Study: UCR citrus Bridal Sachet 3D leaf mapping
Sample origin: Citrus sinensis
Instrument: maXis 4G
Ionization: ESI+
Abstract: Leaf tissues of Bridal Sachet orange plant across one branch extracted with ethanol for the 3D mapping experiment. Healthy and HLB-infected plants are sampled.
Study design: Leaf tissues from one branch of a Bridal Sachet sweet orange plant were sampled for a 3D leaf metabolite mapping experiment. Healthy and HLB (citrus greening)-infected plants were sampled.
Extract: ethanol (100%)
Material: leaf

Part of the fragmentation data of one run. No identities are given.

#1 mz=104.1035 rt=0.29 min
* 86.0575 = 11
* 87.0407 = 16
* 104.1038 = 100

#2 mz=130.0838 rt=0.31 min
* 84.0392 = 12
* 84.0769 = 29
* 85.0600 = 3
* 95.0471 = 3
* 130.0843 = 100

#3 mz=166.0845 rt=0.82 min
* 102.9615 = 3
* 103.0504 = 5
* 107.9468 = 7
* 120.0774 = 100
* 121.0804 = 7
* 122.0755 = 6
* 129.0096 = 8
* 132.0492 = 6
* 138.9690 = 7
* 143.9938 = 5
* 149.0568 = 6
* 161.9989 = 13
* 166.0854 = 46

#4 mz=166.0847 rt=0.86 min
* 82.0216 = 7
* 84.9544 = 27
* 103.0512 = 5
* 106.9435 = 7
* 115.0721 = 7
* 117.0548 = 6
* 120.0779 = 100
* 121.0819 = 8
* 124.0886 = 5
* 125.9813 = 7
* 140.9815 = 11
* 143.0105 = 10
* 143.9957 = 11
* 146.9354 = 4
* 149.0776 = 7
* 151.0271 = 5
* 151.0931 = 9
* 152.0508 = 3
* 157.0282 = 5
* 166.0836 = 62

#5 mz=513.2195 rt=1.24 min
* 145.0140 = 4
* 146.0312 = 2
* 147.0455 = 2
* 149.0585 = 2
* 173.9703 = 2
* 175.1188 = 2
* 177.0544 = 26
* 178.0537 = 2
* 202.1176 = 2
* 219.0642 = 2
* 285.9602 = 2
* 308.0511 = 2
* 334.1385 = 3
* 341.9404 = 2
* 351.1617 = 4
* 351.1853 = 3
* 353.0778 = 2
* 365.0007 = 2
* 392.4679 = 3
* 418.1612 = 3
* 447.0432 = 2
* 454.3796 = 3
* 464.4681 = 2
* 468.9881 = 2
* 470.0004 = 2
* 472.1033 = 2
* 498.2130 = 2
* 513.2211 = 100

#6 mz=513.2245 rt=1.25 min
* 114.1002 = 9
* 145.0366 = 4
* 175.1117 = 4
* 177.0539 = 15
* 287.0849 = 9
* 292.1194 = 5
* 351.1646 = 7
* 352.1689 = 7
* 365.1574 = 4
* 380.0645 = 5
* 411.9277 = 7
* 497.0062 = 5
* 511.1302 = 5
* 513.2212 = 100

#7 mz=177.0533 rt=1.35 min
* 77.0339 = 7
* 89.0308 = 10
* 105.0300 = 6
* 106.0419 = 2
* 116.9724 = 5
* 117.0299 = 13
* 119.0441 = 3
* 126.0006 = 6
* 132.9759 = 4
* 145.0281 = 29
* 147.0416 = 3
* 149.0597 = 14
* 157.1050 = 5
* 158.9963 = 11
* 159.9685 = 4
* 164.0225 = 5
* 164.9795 = 4
* 167.0160 = 3
* 173.1017 = 4
* 177.0520 = 100

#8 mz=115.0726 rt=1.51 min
* 74.9333 = 6
* 90.9453 = 4
* 97.0628 = 12
* 101.9853 = 7
* 115.0731 = 100

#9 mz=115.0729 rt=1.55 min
* 97.0597 = 14
* 100.9405 = 8
* 115.0720 = 100

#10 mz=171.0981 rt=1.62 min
* 96.0761 = 3
* 105.0301 = 17
* 125.9825 = 4
* 141.9542 = 3
* 143.0696 = 4
* 143.9564 = 3
* 148.0114 = 7
* 149.0007 = 4
* 158.0015 = 3
* 159.0279 = 4
* 162.0158 = 3
* 166.0490 = 7
* 171.0965 = 100

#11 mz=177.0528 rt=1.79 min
* 117.0323 = 8
* 130.9935 = 10
* 145.0265 = 35
* 149.0517 = 9
* 177.0515 = 100

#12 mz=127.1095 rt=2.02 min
* 84.9569 = 8
* 98.0370 = 6
* 109.1015 = 18
* 110.0207 = 11
* 127.1091 = 100
